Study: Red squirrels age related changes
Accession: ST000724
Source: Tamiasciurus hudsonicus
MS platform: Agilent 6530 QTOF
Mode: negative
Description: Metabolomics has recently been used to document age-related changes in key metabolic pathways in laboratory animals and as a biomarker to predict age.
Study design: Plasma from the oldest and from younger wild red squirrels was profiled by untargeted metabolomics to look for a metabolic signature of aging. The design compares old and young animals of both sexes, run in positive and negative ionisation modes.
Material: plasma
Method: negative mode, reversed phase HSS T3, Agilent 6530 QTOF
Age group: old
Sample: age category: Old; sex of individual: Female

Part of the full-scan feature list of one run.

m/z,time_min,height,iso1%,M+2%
846.568,24.29,1.7e3,67,-
766.521,24.30,5.7e3,50,43
698.912,24.31,2.1e3,-,-
835.532,24.31,1.5e3,-,-
817.566,24.32,8.8e3,56,20
739.553,24.32,7.3e3,-,-
740.545,24.32,4.2e3,-,-
741.547,24.32,3.4e3,50,20
807.545,24.32,2.0e3,58,50
814.561,24.33,6.9e3,62,-
848.600,24.33,3.8e3,62,-
882.550,24.33,1.5e3,69,-
918.550,24.35,4.6e3,56,-
362.946,24.35,3.2e3,-,-
840.536,24.35,2.9e3,59,63
669.485,24.35,2.1e3,48,62
986.537,24.35,1.5e3,63,-
144.923,24.36,6.6e3,17,-
231.931,24.36,2.9e3,-,-
830.570,24.37,2.9e3,36,31
163.898,24.37,2.8e3,-,-
752.557,24.37,1.9e3,-,-
876.577,24.37,1.9e3,63,-
348.949,24.37,1.8e3,32,-
753.551,24.37,1.7e3,-,-
897.558,24.37,1.6e3,75,-
173.957,24.37,5.0e3,-,-
203.972,24.37,2.3e3,-,-
920.561,24.37,1.6e3,59,-
852.574,24.38,7.7e3,52,20
962.538,24.39,3.6e3,-,-
624.520,24.39,3.0e3,48,-
956.518,24.39,1.8e3,57,24
706.594,24.41,2.2e3,62,-
644.548,24.42,2.8e3,36,-
680.519,24.42,1.8e3,-,-
764.539,24.42,4.1e3,49,-
744.552,24.44,2.2e3,-,-
614.535,24.44,1.7e3,-,-
833.529,24.44,1.5e3,-,-
746.517,24.45,2.5e3,58,-
333.210,24.47,2.3e3,24,-
633.449,24.47,1.5e3,44,-
619.425,24.47,2.8e3,46,19
964.733,24.47,2.1e3,78,-
788.525,24.48,4.9e3,56,29
679.515,24.48,3.7e3,-,-
772.593,24.48,3.0e3,-,-
305.179,24.48,2.8e3,-,-
609.401,24.48,2.6e3,43,48
773.572,24.48,2.1e3,-,-
985.700,24.48,2.0e3,74,-
888.536,24.48,1.9e3,-,-
609.396,24.49,2.5e3,45,51
696.613,24.49,2.2e3,49,-
863.555,24.49,1.8e3,-,-
722.509,24.49,1.7e3,61,-
478.307,24.49,1.5e3,-,-
706.544,24.51,2.1e3,46,-
173.926,24.52,6.7e3,-,-
888.526,24.52,1.7e3,-,-
860.525,24.52,2.1e3,-,-
932.521,24.52,1.7e3,41,-
203.973,24.52,1.5e3,-,-
173.958,24.53,4.0e3,-,-
938.534,24.53,2.7e3,65,21
362.946,24.53,1.5e3,37,-
920.563,24.54,5.4e3,59,-
231.931,24.54,2.4e3,-,-
353.342,24.54,1.7e3,38,-
163.897,24.54,1.5e3,-,-
842.551,24.55,5.1e3,51,52
816.573,24.55,2.2e3,-,-
858.547,24.55,1.7e3,56,-
834.625,24.57,2.7e3,59,-
788.617,24.57,1.5e3,51,-
173.929,24.58,7.3e3,-,-
129.936,24.58,6.1e3,-,-
670.560,24.59,2.1e3,-,-
832.584,24.61,1.5e3,-,-
526.276,24.65,3.5e3,-,-
134.866,24.65,2.0e3,-,-
473.400,24.66,5.8e3,-,-
792.550,24.67,7.0e3,53,47
808.516,24.67,6.8e3,-,-
669.486,24.67,6.7e3,-,-
843.584,24.67,6.0e3,63,53
598.497,24.67,5.2e3,50,48
760.571,24.67,3.7e3,-,-
705.538,24.67,3.5e3,-,-
528.274,24.67,3.2e3,-,-
595.410,24.67,2.9e3,-,-
602.447,24.67,2.9e3,-,-
326.189,24.67,2.9e3,-,-
305.180,24.67,2.3e3,-,-
590.445,24.67,2.2e3,-,-
667.466,24.67,2.2e3,57,-
722.659,24.67,2.0e3,-,-
867.629,24.67,1.9e3,-,-
960.686,24.67,1.9e3,-,-
532.282,24.67,1.7e3,-,-
931.654,24.67,1.7e3,-,-
309.204,24.67,1.7e3,-,-
132.940,24.67,1.8e3,-,-
192.928,24.68,8.3e3,-,-
831.586,24.68,8.1e3,-,-
146.925,24.68,7.5e3,-,-
477.305,24.68,6.7e3,-,-
283.263,24.68,5.0e3,25,-
714.512,24.68,4.9e3,-,-
770.560,24.68,4.9e3,-,-
761.553,24.68,4.4e3,-,-
964.711,24.68,4.0e3,-,-
671.485,24.68,3.8e3,44,-
148.929,24.68,3.7e3,-,-
789.557,24.68,3.5e3,-,-
745.539,24.68,3.5e3,-,-
293.179,24.68,3.4e3,-,-
850.579,24.68,3.1e3,-,-
782.556,24.68,3.0e3,-,-
194.924,24.68,2.9e3,-,-
716.533,24.68,2.5e3,69,-
851.596,24.68,2.5e3,-,-
727.533,24.68,2.1e3,-,-
973.688,24.68,2.1e3,72,-
883.590,24.68,2.0e3,90,-
997.707,24.68,2.0e3,-,-
871.592,24.68,1.9e3,-,-
117.929,24.68,1.9e3,-,-
916.628,24.68,1.6e3,-,-
905.608,24.68,1.6e3,-,-
838.576,24.68,1.6e3,-,-
945.709,24.68,1.6e3,-,-
475.250,24.68,1.5e3,-,-
933.666,24.68,1.5e3,77,-
921.643,24.68,1.5e3,85,87
919.649,24.68,1.5e3,-,-
754.541,24.70,8.9e3,74,-
757.559,24.70,8.2e3,58,-
759.572,24.70,7.1e3,-,-
813.560,24.70,5.1e3,-,-
889.583,24.70,5.0e3,37,-
110.976,24.70,4.8e3,-,-
255.233,24.70,4.5e3,-,-
993.719,24.70,4.5e3,62,73
533.293,24.70,4.3e3,46,-
749.541,24.70,3.9e3,70,81
762.545,24.70,3.9e3,-,-
478.302,24.70,3.8e3,-,-
787.546,24.70,3.5e3,-,-
701.355,24.70,3.4e3,-,-
351.250,24.70,3.2e3,-,-
815.571,24.70,3.2e3,-,-
959.686,24.70,3.2e3,-,-
102.935,24.70,3.2e3,-,-
783.555,24.70,3.2e3,77,61
531.274,24.70,3.1e3,-,-
599.325,24.70,3.1e3,44,-
849.586,24.70,3.0e3,-,-
621.311,24.70,2.9e3,-,-
859.556,24.70,2.8e3,-,-
715.537,24.70,2.8e3,-,-
190.928,24.70,2.7e3,-,-
737.533,24.70,2.3e3,-,-
180.899,24.70,2.3e3,-,-
911.593,24.70,2.2e3,57,-
892.644,24.70,1.9e3,-,-
937.676,24.70,1.8e3,64,99
823.571,24.70,1.8e3,-,-
182.897,24.70,1.8e3,-,-
825.578,24.70,1.8e3,-,-
281.248,24.70,1.8e3,-,-
877.605,24.70,1.7e3,-,-
693.517,24.70,1.7e3,-,-
702.372,24.70,1.7e3,-,-
920.627,24.70,1.7e3,-,-
876.584,24.70,1.4e3,-,-
991.737,24.71,9.1e3,49,-
728.530,24.71,8.7e3,53,24
975.676,24.71,8.5e3,67,-
756.553,24.71,7.3e3,-,-
826.564,24.71,7.0e3,70,-
483.275,24.71,6.5e3,30,-
878.593,24.71,4.4e3,74,-
965.721,24.71,4.3e3,77,-
763.546,24.71,4.1e3,-,-
795.549,24.71,3.9e3,67,-
543.291,24.71,3.6e3,-,-
983.711,24.71,3.5e3,-,-
323.220,24.71,3.2e3,-,-
955.692,24.71,3.0e3,64,105
597.306,24.71,3.0e3,43,-
615.431,24.71,2.9e3,47,-
731.534,24.71,2.5e3,49,53
837.583,24.71,2.5e3,-,-
339.201,24.71,2.4e3,-,-
136.896,24.71,2.4e3,-,-
699.512,24.71,2.3e3,-,-
839.596,24.71,2.1e3,-,-
580.494,24.71,2.0e3,-,-
709.549,24.71,2.0e3,-,-
710.528,24.71,2.0e3,-,-
180.972,24.71,1.8e3,-,-
881.603,24.71,1.8e3,-,-
941.704,24.71,1.8e3,-,-
873.613,24.71,1.8e3,-,-
697.498,24.71,1.7e3,-,-
824.569,24.71,1.7e3,-,-
998.705,24.71,1.6e3,-,-
738.516,24.72,4.4e3,-,-
179.056,24.72,4.2e3,-,-
951.674,24.72,3.9e3,74,91
562.296,24.72,3.2e3,42,-
971.707,24.72,3.1e3,68,-
967.686,24.72,3.1e3,-,-
836.559,24.72,3.0e3,-,-
969.686,24.72,2.8e3,63,-
906.605,24.72,2.7e3,-,-
907.614,24.72,2.7e3,-,-
530.279,24.72,2.5e3,-,-
947.676,24.72,2.4e3,63,91
695.509,24.72,2.1e3,-,-
587.525,24.72,1.8e3,-,-
215.034,24.72,1.7e3,-,-
431.191,24.72,1.5e3,-,-
752.531,24.72,9.4e3,-,-
753.536,24.72,7.9e3,-,-
961.704,24.72,6.9e3,67,75
119.036,24.72,5.4e3,-,-
591.460,24.72,5.3e3,36,-
984.698,24.72,4.7e3,-,-
134.890,24.72,4.2e3,-,-
691.529,24.72,2.6e3,53,-
851.611,24.72,2.5e3,-,-
786.565,24.72,2.5e3,-,-
512.283,24.72,2.4e3,-,-
421.226,24.72,2.4e3,-,-
488.281,24.72,2.0e3,-,-
221.947,24.72,1.9e3,-,-
173.958,24.72,1.8e3,-,-
623.445,24.72,1.6e3,-,-
391.289,24.72,1.6e3,-,-
707.542,24.72,1.5e3,-,-
128.950,24.73,2.7e3,-,-
98.939,24.73,2.5e3,-,-
132.868,24.73,2.3e3,-,-
690.508,24.73,2.2e3,-,-
633.473,24.73,1.9e3,-,-
618.523,24.74,8.5e3,39,37
738.625,24.74,7.4e3,-,-
658.562,24.74,5.8e3,-,-
612.555,24.75,1.5e3,-,-
914.538,24.76,1.9e3,-,-
134.865,24.77,2.1e3,-,-
698.518,24.78,3.5e3,42,18
806.549,24.79,8.3e3,47,46
952.555,24.80,2.2e3,63,-
874.541,24.80,1.9e3,55,47
607.433,24.81,1.5e3,43,-
163.897,24.82,2.5e3,-,-
964.540,24.82,1.5e3,-,-
922.579,24.82,4.6e3,60,21
844.566,24.82,3.5e3,-,-
586.497,24.82,2.8e3,47,52
820.554,24.82,2.3e3,52,-
119.908,24.82,1.6e3,-,-
812.580,24.83,5.8e3,50,17
940.548,24.84,2.2e3,-,-
231.931,24.84,1.9e3,-,-
801.612,24.85,7.0e3,-,-
803.596,24.85,1.5e3,-,-
740.525,24.87,8.6e3,-,-
790.546,24.87,4.5e3,51,-
788.579,24.87,4.5e3,57,-
979.710,24.87,1.5e3,-,-
766.540,24.88,9.2e3,48,20
719.531,24.92,2.7e3,-,-
774.541,24.92,2.0e3,65,-
435.346,24.92,6.5e3,26,6
515.289,24.92,4.6e3,31,48
754.540,24.92,1.5e3,-,-
857.527,24.92,1.5e3,-,-
496.286,24.93,4.2e3,-,-
987.714,24.93,3.7e3,62,-
816.608,24.93,2.6e3,-,-
890.527,24.93,2.5e3,59,31
681.532,24.93,1.7e3,43,-
497.303,24.93,1.5e3,-,-
977.688,24.94,1.5e3,-,-
863.550,24.96,2.2e3,-,-
864.540,24.96,1.5e3,53,-
173.928,24.97,7.7e3,-,-
777.607,24.97,1.6e3,-,-
940.551,24.97,4.0e3,51,19
231.931,24.97,2.4e3,-,-
934.534,24.97,1.8e3,56,-
838.597,24.99,9.2e3,56,19
878.592,24.99,7.9e3,56,30
174.954,24.99,4.3e3,-,-
163.898,24.99,2.7e3,-,-
906.583,24.99,2.0e3,48,27
792.570,24.99,1.8e3,-,-
802.565,24.99,1.8e3,64,-
119.908,25.00,2.1e3,-,-
818.589,25.00,2.0e3,-,-
362.947,25.00,2.0e3,-,-
203.972,25.00,1.7e3,-,-
789.611,25.02,5.3e3,-,-
842.593,25.02,3.3e3,53,-
966.566,25.02,2.3e3,54,24
814.596,25.03,7.8e3,50,-
791.558,25.03,1.8e3,-,-
750.544,25.04,2.1e3,-,-
748.532,25.05,2.2e3,-,-
962.703,25.06,1.6e3,-,-
659.492,25.06,1.6e3,51,-
726.545,25.07,7.5e3,45,21
754.546,25.07,1.5e3,-,-
844.565,25.08,8.8e3,55,53
922.581,25.08,3.8e3,59,18
736.529,25.09,1.7e3,74,-
951.833,25.10,2.0e3,68,25
792.566,25.10,1.9e3,66,-
626.573,25.11,3.6e3,45,-
770.567,25.13,2.3e3,-,-
983.809,25.15,2.0e3,65,-
642.568,25.16,5.1e3,52,12
712.530,25.16,2.2e3,51,-
714.539,25.17,1.9e3,-,-
890.477,25.17,1.9e3,-,-
724.530,25.18,4.9e3,52,-
800.624,25.18,3.5e3,51,-
966.752,25.18,1.5e3,75,30
916.543,25.19,2.8e3,62,-
810.530,25.20,2.0e3,58,-
960.551,25.22,1.7e3,60,-
888.562,25.23,3.5e3,46,43
670.567,25.23,1.8e3,44,-
242.943,25.23,1.5e3,-,-
880.607,25.24,4.0e3,49,25
764.580,25.24,3.7e3,55,-
966.565,25.24,3.5e3,52,22
804.577,25.26,2.9e3,49,-
788.579,25.27,2.3e3,47,-
802.584,25.27,1.6e3,60,-
862.656,25.29,1.6e3,56,-
768.552,25.29,1.6e3,68,-
858.612,25.30,5.6e3,-,-
808.564,25.30,5.6e3,47,46
700.533,25.30,1.7e3,50,-
886.575,25.32,7.8e3,-,-
876.551,25.32,1.5e3,54,-
203.972,25.32,2.3e3,-,-
954.566,25.32,1.8e3,64,-
173.958,25.33,5.5e3,-,-
805.583,25.34,1.6e3,-,-
165.895,25.35,3.2e3,-,-
348.951,25.35,1.7e3,-,-
136.893,25.36,2.0e3,-,-
597.305,25.37,4.0e3,33,-
362.947,25.37,2.8e3,37,-
231.931,25.37,2.6e3,-,-
698.594,25.37,2.3e3,49,-
688.565,25.37,1.9e3,52,44
207.923,25.37,1.8e3,-,-
153.869,25.37,1.6e3,-,-
121.905,25.37,2.1e3,-,-
862.560,25.38,1.8e3,-,-
780.566,25.39,3.8e3,57,56
926.591,25.40,2.6e3,50,-
888.672,25.41,2.4e3,60,-
848.576,25.42,4.2e3,49,25
888.658,25.42,2.1e3,67,-
916.561,25.42,1.6e3,-,-
793.598,25.42,5.4e3,46,-
796.586,25.42,1.5e3,-,-
846.581,25.44,8.5e3,55,-
871.613,25.44,5.0e3,58,21
480.277,25.44,2.4e3,33,-
768.555,25.44,1.8e3,-,-
702.545,25.44,1.5e3,45,-
795.588,25.45,2.5e3,-,-
880.609,25.46,7.2e3,53,-
636.557,25.46,4.8e3,45,13
626.529,25.47,2.7e3,46,40
993.587,25.47,1.8e3,54,-
838.596,25.47,1.7e3,68,-
651.477,25.48,3.5e3,47,38
914.568,25.48,3.2e3,51,-
174.954,25.49,4.4e3,-,-
992.582,25.49,3.3e3,-,-
661.505,25.50,2.7e3,42,12
750.545,25.51,5.4e3,51,15
339.200,25.52,2.9e3,-,-
612.557,25.52,2.9e3,40,-
868.607,25.52,2.0e3,52,-
602.528,25.53,1.7e3,43,-
796.564,25.54,5.7e3,53,45
942.560,25.54,3.3e3,64,30
864.558,25.54,2.4e3,55,43
